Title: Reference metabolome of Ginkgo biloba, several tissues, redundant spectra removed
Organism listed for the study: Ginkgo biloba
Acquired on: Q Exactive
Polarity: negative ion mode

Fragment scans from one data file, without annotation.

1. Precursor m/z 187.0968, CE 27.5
# Ion m/z	Height [%]
57.0332	3
97.0645	13
123.0803	6
125.0574	1
125.0959	100
125.1293	1
126.0992	2
143.1066	2
169.0862	3
187.0968	49

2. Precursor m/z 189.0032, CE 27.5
# Ion m/z	Height [%]
55.0174	5
57.0331	7
59.0123	1
69.0335	1
71.0124	2
73.0280	36
82.9922	1
83.0124	65
99.0073	18
101.0232	2
109.0642	1
126.9648	1
127.0024	100
128.0056	1
129.0548	1
189.0032	17

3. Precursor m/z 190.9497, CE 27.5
# Ion m/z	Height [%]
57.0332	5
67.0174	2
85.0281	29
87.0073	46
110.9749	1
111.0074	100
111.0356	1
112.0107	2
129.0181	6
130.9974	1
173.0083	2

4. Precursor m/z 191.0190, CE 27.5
# Ion m/z	Height [%]
57.0332	6
59.0124	5
67.0174	3
71.0124	2
73.0280	2
81.0332	1
83.0489	1
85.0280	55
87.0073	58
93.0331	9
99.0439	1
109.0282	2
111.0074	100
111.0443	3
112.0109	2
127.0390	5
129.0182	7
171.0289	1
173.0078	3
173.0447	2
191.0194	13

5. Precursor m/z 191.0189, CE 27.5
# Ion m/z	Height [%]
57.0331	5
59.0124	4
67.0175	3
71.0124	2
73.0282	1
81.0333	1
85.0281	52
86.0314	1
87.0073	52
93.0332	6
99.0438	1
101.0228	1
109.0281	2
110.9764	1
111.0074	100
111.0437	3
112.0107	2
127.0388	5
129.0181	6
130.9972	1
171.0290	2
173.0085	2
173.0443	2
191.0194	12

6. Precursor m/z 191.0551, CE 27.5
# Ion m/z	Height [%]
57.0331	3
59.0124	3
67.0173	2
68.9378	1
69.0333	1
71.0123	1
72.9913	1
73.0280	1
81.0330	1
85.0057	1
85.0281	33
87.0073	28
87.0279	1
93.0332	8
99.0437	1
101.0233	1
109.0281	2
110.9745	1
111.0074	48
111.0369	1
111.0432	2
112.0110	1
127.0387	5
129.0178	3
130.9969	1
171.0288	1
173.0085	1
173.0443	2
191.0553	100

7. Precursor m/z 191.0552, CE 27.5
# Ion m/z	Height [%]
57.0332	6
59.0124	2
67.0175	3
71.0124	1
73.0280	1
85.0281	43
87.0073	54
93.0332	5
101.0232	1
109.0282	1
111.0074	100
111.0363	1
111.0442	1
112.0107	2
127.0388	3
129.0182	6
171.0287	1
173.0088	2
191.0554	59

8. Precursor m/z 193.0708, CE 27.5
# Ion m/z	Height [%]
55.0175	4
57.0331	4
58.0047	2
59.0124	27
69.0331	15
71.0124	36
72.9917	5
73.0280	44
75.0072	2
81.0331	5
83.0124	21
85.0281	53
85.9995	6
87.0073	37
89.0232	3
95.0123	8
97.0280	27
99.0074	43
101.0230	55
111.0076	5
112.0154	3
113.0230	13
115.0394	3
117.0178	3
123.0074	4
125.0231	22
140.0104	7
141.0180	18
142.0265	3
143.0343	2
155.0341	10
159.0292	4
161.0445	100
162.0484	4
175.0609	3
193.0716	49

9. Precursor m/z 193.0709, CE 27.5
# Ion m/z	Height [%]
55.0174	4
57.0331	3
58.0045	3
59.0124	36
69.0331	14
71.0124	37
72.9915	7
73.0280	50
75.0073	4
81.0331	6
83.0124	21
85.0280	53
85.9995	8
87.0073	39
89.0231	4
93.0332	9
95.0125	10
97.0281	26
99.0073	44
101.0230	59
111.0074	4
112.0154	6
113.0230	11
117.0183	3
123.0077	4
125.0231	20
127.0388	3
133.0281	9
140.0103	5
141.0181	20
142.0263	3
147.0441	5
149.0598	10
155.0340	12
161.0444	100
193.0715	53

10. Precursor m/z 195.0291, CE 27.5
# Ion m/z	Height [%]
92.0254	1
108.0203	7
121.0280	1
136.0154	100
136.0587	1
137.0181	2
150.0315	1
151.0390	9
180.0056	6
180.0418	2
195.0292	25

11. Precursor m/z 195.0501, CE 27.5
# Ion m/z	Height [%]
57.0331	5
59.0124	26
60.0157	1
67.0245	1
71.0124	16
72.0700	1
72.9916	10
73.0279	3
75.0073	100
78.9575	4
83.0125	2
85.0280	13
87.0073	32
89.0231	10
94.0283	2
96.9683	9
99.0074	18
101.0230	4
105.0180	32
111.0072	5
123.0437	1
128.1646	1
129.0181	40
141.0179	4
147.0287	11
159.0288	10
163.0502	2
177.0396	18
195.0503	98

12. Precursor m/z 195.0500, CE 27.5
# Ion m/z	Height [%]
57.0332	4
59.0124	25
68.9968	1
71.0124	14
72.9916	7
73.0281	2
75.0073	100
78.9576	22
83.0125	2
85.0281	12
86.0314	1
87.0073	24
88.0108	1
89.0229	10
96.9587	35
96.9683	40
97.0280	1
99.0074	13
101.0230	5
102.0266	1
103.0274	1
105.0180	17
111.0076	3
121.0283	1
129.0181	38
141.0181	4
147.0288	6
149.0446	1
150.0310	2
159.0290	10
163.0489	3
165.0545	2
176.9348	1
177.0395	10
180.0421	4
195.0503	81

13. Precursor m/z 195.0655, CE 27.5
# Ion m/z	Height [%]
117.0334	1
119.0487	2
124.0154	2
137.0232	5
145.0282	3
150.0309	3
151.0391	12
161.0232	4
162.0312	41
163.0388	10
165.0547	1
177.0548	7
179.0340	9
179.9785	1
180.0419	100
181.0452	3
195.0655	27

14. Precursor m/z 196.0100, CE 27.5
# Ion m/z	Height [%]
79.9559	100
132.0476	12
182.0573	1
196.0101	32

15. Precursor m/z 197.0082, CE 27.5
# Ion m/z	Height [%]
65.0018	3
68.9967	1
81.0333	1
83.0125	4
91.0175	10
96.9586	4
107.0124	1
108.0204	1
108.9954	1
109.0281	100
109.0566	1
110.0315	2
123.0074	2
125.0232	6
137.0233	2
151.0025	3
153.0182	78
154.0217	1
197.0086	10

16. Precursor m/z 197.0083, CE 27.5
# Ion m/z	Height [%]
59.0123	1
65.0018	1
65.0382	2
80.9637	1
81.0332	1
91.0174	6
96.0078	4
97.0279	1
98.0234	2
100.0391	2
108.0202	4
109.0281	100
109.0573	1
109.0646	1
110.0316	2
122.0360	2
125.0230	2
137.0232	2
153.0182	91
153.0669	1
154.0217	2
182.0575	5
197.0084	29

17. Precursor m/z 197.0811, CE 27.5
# Ion m/z	Height [%]
93.0331	1
109.0281	1
121.0282	10
122.0360	51
123.0397	1
124.0153	2
136.0154	7
137.0231	2
154.0263	3
181.9966	1
182.0576	100
183.0613	2
197.0812	36

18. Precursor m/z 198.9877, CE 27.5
# Ion m/z	Height [%]
67.0175	100
68.0210	1
110.9762	1
111.0074	79
111.0804	1
112.0107	1
154.9975	23
198.9880	7

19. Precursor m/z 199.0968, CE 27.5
# Ion m/z	Height [%]
59.0126	1
73.0280	2
81.0697	1
83.0488	2
85.0283	1
93.0334	1
111.0437	1
137.0960	9
155.0706	1
155.1066	100
156.1103	3
181.0858	1
199.0967	13

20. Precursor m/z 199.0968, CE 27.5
# Ion m/z	Height [%]
59.0125	1
73.0281	2
81.0697	2
83.0489	2
93.0332	1
99.0075	1
137.0229	1
137.0960	9
155.0549	1
155.1066	100
156.1097	2
181.0857	2
199.0967	15

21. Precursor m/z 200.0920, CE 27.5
# Ion m/z	Height [%]
59.0123	1
78.0335	7
81.0331	5
82.0282	1
84.0440	100
84.0651	1
88.0391	3
96.0442	3
99.0073	1
114.0546	1
125.0231	7
128.0341	1
140.0339	2
156.0647	3
182.0814	1
200.0921	51

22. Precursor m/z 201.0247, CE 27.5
# Ion m/z	Height [%]
59.0124	100
157.0345	6
159.0140	4
201.0249	18

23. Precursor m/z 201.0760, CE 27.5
# Ion m/z	Height [%]
57.0332	3
59.0124	7
69.0333	2
71.0125	2
71.0488	5
73.0280	3
81.0331	3
83.0489	1
85.0282	1
85.0644	3
87.0074	2
87.0437	12
93.0332	1
97.0647	2
111.0440	1
111.0802	3
113.0230	3
113.0958	3
116.0704	4
125.0232	3
127.0749	2
129.0546	3
139.0390	1
139.0753	26
139.1122	1
141.0543	1
156.0568	1
157.0860	100
158.0904	2
183.0654	8
183.1010	1
201.0761	48

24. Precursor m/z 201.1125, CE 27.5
# Ion m/z	Height [%]
57.0332	2
59.0125	6
69.0329	1
71.0122	1
71.0488	4
72.9916	1
73.0280	7
81.0333	3
83.0486	1
85.0279	1
85.0643	1
87.0072	2
87.0438	4
93.0330	1
97.0644	2
111.0436	2
111.0801	7
113.0230	1
113.0957	2
116.0705	6
123.0801	1
125.0231	3
129.0546	3
139.0389	1
139.0753	13
139.1116	1
141.0545	2
141.0911	2
155.1065	2
157.0860	38
165.0544	1
165.0909	1
183.0654	6
183.1016	5
199.0972	3
201.1125	100

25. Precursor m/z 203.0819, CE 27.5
# Ion m/z	Height [%]
72.0076	19
74.0233	37
116.0140	1
116.0492	100
117.0527	2
129.0572	1
130.0650	3
142.0650	31
157.0757	1
159.0918	18
186.0550	4
203.0820	67

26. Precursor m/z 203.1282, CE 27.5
# Ion m/z	Height [%]
57.0331	2
59.0125	5
85.0282	1
111.0803	1
113.0958	3
123.0804	1
127.1117	3
137.0959	1
139.1116	2
141.0908	2
155.1069	7
157.1224	39
185.1172	1
201.1129	1
203.1283	100

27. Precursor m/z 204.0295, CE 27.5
# Ion m/z	Height [%]
59.0124	3
71.0124	1
88.0389	1
118.0286	4
131.0363	2
132.0443	7
159.0316	30
160.0394	100
160.0932	1
161.0428	3
204.0296	6

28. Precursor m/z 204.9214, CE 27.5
# Ion m/z	Height [%]
53.0018	3
55.0174	5
59.0124	13
71.0124	100
72.0158	2
72.9917	29
73.0281	56
74.0313	2
75.0071	3
80.9968	11
84.9916	2
87.0074	6
87.8858	1
89.0230	38
96.9916	3
97.9995	4
99.0074	48
103.0023	2
112.9867	24
115.0024	91
124.9868	13
133.0129	7
142.9976	15
161.0082	4
186.9876	1

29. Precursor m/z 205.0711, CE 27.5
# Ion m/z	Height [%]
59.0125	4
71.0123	1
72.9917	37
73.0281	3
75.0075	2
81.0697	3
85.0645	4
97.0647	1
99.0802	13
101.0594	2
113.0594	3
115.0751	100
115.1078	1
116.0784	2
125.0593	2
129.0545	56
130.0576	1
143.0702	36
159.0650	4
161.0805	1
205.0711	47

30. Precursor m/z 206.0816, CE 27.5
# Ion m/z	Height [%]
58.0284	35
59.0122	3
70.0284	11
72.0077	4
91.0539	20
119.0490	1
147.0440	36
148.0477	1
163.0395	1
164.0707	100
165.0743	3
206.0817	39

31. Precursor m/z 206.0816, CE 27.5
# Ion m/z	Height [%]
58.0284	100
59.0124	5
147.0440	1
164.0707	30
206.0816	29

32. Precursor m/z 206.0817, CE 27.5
# Ion m/z	Height [%]
58.0284	100
59.0124	5
107.0123	1
163.0027	3
164.0708	32
206.0817	29

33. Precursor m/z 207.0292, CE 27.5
# Ion m/z	Height [%]
59.0124	4
93.0330	1
119.0134	1
119.0489	100
119.0797	1
120.0521	3
163.0390	6
207.0292	18

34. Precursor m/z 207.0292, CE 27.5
# Ion m/z	Height [%]
59.0124	7
91.0539	2
93.0331	1
119.0489	100
119.0835	1
120.0525	2
129.0178	1
163.0391	70
164.0427	1
207.0293	9

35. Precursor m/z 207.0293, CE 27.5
# Ion m/z	Height [%]
58.0285	1
59.0124	3
119.0489	100
119.0839	1
120.0524	3
163.0391	7
207.0293	24

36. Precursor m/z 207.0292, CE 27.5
# Ion m/z	Height [%]
59.0124	2
89.0382	1
117.0333	7
135.0439	4
145.0283	7
161.0234	1
162.0313	2
162.9809	1
163.0391	100
164.0424	4
207.0292	1

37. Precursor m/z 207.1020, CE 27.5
# Ion m/z	Height [%]
59.0125	2
106.0410	2
119.0856	2
121.0283	3
135.1167	1
150.0314	2
163.0575	1
163.1118	100
164.1148	4
207.1024	2

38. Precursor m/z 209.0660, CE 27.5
# Ion m/z	Height [%]
55.0175	2
57.0332	26
58.0045	1
59.0124	36
68.9966	2
71.0124	23
72.9915	2
73.0278	4
75.0072	2
78.9577	2
83.0124	10
84.0201	2
85.0280	60
85.9995	2
86.9859	1
87.0073	100
87.0438	2
89.0230	19
97.0286	1
99.0074	20
101.0228	6
110.9837	1
111.0074	2
113.0231	1
115.0387	10
124.0387	2
129.0181	59
133.0127	3
136.9386	2
142.9976	1
159.0290	11
163.0611	2
177.0403	2
191.0185	3
191.0552	2
209.0661	79

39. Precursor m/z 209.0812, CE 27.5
# Ion m/z	Height [%]
59.0124	43
73.0280	2
83.0486	1
91.0539	2
93.0331	5
94.0285	3
106.0412	2
111.0438	2
120.0203	9
121.0282	100
121.0646	2
122.0315	2
124.0393	5
137.0232	2
137.0595	1
139.0388	1
147.0804	4
149.0597	39
165.0547	2
165.0908	1
173.0448	9
209.0810	14

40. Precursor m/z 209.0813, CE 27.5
# Ion m/z	Height [%]
93.0331	3
95.0488	3
105.0332	9
121.0282	9
123.0440	1
133.0284	5
151.0390	29
161.0234	66
162.0265	1
176.0470	32
179.0341	100
180.0376	2
191.0707	9
194.0577	76
195.0609	2
209.0813	23
